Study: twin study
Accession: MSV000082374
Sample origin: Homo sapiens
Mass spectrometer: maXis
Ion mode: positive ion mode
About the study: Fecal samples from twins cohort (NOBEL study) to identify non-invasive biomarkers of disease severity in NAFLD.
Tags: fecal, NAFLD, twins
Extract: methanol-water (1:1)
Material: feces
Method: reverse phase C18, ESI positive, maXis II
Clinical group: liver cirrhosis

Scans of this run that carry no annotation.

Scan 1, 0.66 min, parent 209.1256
209.126	100
162.054	52
136.066	11
130.084	10
190.049	9
83.016	8
179.001	7
148.040	7

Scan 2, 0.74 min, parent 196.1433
196.140	100
112.088	40
178.123	21
140.042	17
159.010	15
95.057	14
175.068	13
96.080	12
129.103	11
116.055	11
125.954	10
167.073	10
93.057	9
135.114	9
173.984	9
106.044	8
94.039	8
96.062	8
117.990	8
138.066	7
126.051	7
155.972	6
115.051	5

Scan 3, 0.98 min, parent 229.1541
229.155	100
116.071	48
86.097	38
127.048	15
120.046	12
185.157	12
222.076	12
181.113	11
169.030	10
198.098	10
210.096	9
167.137	9
168.037	9
227.134	9
175.103	8
215.096	8
145.058	7
222.018	7
125.096	7
128.949	7
152.042	7
177.100	7
187.140	6
214.061	6
156.970	5
213.161	5

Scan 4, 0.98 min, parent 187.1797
187.177	100
170.155	29
86.093	19
114.091	6
135.944	6
160.044	5
84.958	5
74.974	4
111.061	4
150.953	3

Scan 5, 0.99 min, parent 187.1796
187.181	100
86.093	19
85.063	14
170.161	13
171.152	11
103.119	6
87.092	4
142.033	4
135.066	3
159.963	3
120.044	3
143.104	3

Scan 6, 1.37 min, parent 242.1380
242.139	100
197.129	21
118.084	8
176.984	7
225.135	6
82.062	6
187.076	6
231.162	6
126.071	5
203.989	5
189.077	5
118.940	4
182.046	4
181.102	4
195.105	4
135.099	4
206.120	4
240.133	4
222.088	3
128.952	3
225.107	3
225.189	3
131.062	2
178.116	2

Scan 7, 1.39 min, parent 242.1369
242.138	100
134.090	13
118.087	12
198.136	8
197.129	7
196.014	6
193.137	5
214.067	5
124.073	5
184.070	5
193.070	5
229.167	4
203.036	4
159.049	4
232.069	4
100.076	4
167.063	4
190.023	4
206.110	4
157.133	3
174.124	3
137.057	3
186.978	3
239.155	3
183.967	3
120.077	2
194.102	2
196.068	2
196.173	2
225.094	2

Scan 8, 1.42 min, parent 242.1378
242.139	100
129.105	13
195.967	9
197.133	9
180.102	7
211.947	7
194.118	6
156.067	5
84.077	5
219.961	4
223.163	3
162.084	2

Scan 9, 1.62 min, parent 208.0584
162.054	100
190.048	39
208.058	21
191.053	9
84.081	7
186.027	7
187.138	5
190.089	5
116.047	4
144.042	4
86.095	4
163.058	3
183.064	3

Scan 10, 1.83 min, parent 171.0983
171.099	100
128.987	15
169.026	14
128.951	12
84.081	10
102.970	10
130.010	9
148.019	9
149.000	9
125.982	7
125.094	6
131.926	5

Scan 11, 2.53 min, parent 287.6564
219.112	100
124.074	83
256.122	51
166.085	39
195.090	18
220.116	14
262.153	11
217.115	10
192.100	9
145.043	9
279.150	8
125.077	8
125.004	7
179.067	6
167.088	6
159.092	5
127.016	5
257.125	5
265.098	5
273.157	5
120.045	4
96.080	4
170.062	4
162.090	4
95.048	4
88.019	4
239.087	3
193.108	3
259.123	3
120.079	3

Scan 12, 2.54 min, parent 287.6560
219.112	100
124.074	88
166.085	47
256.121	30
195.090	21
220.113	20
217.114	13
145.041	11
262.154	10
125.005	9
179.066	7
120.045	7
170.063	7
192.102	6
125.078	6
239.085	6
127.020	6
162.091	5
96.080	5
159.091	5
148.071	5
113.069	5
160.098	5
167.086	5
132.080	4
138.090	4
218.115	4
279.151	4
120.078	4
145.076	3
106.065	3
196.090	3
219.074	3
194.080	3
204.088	3
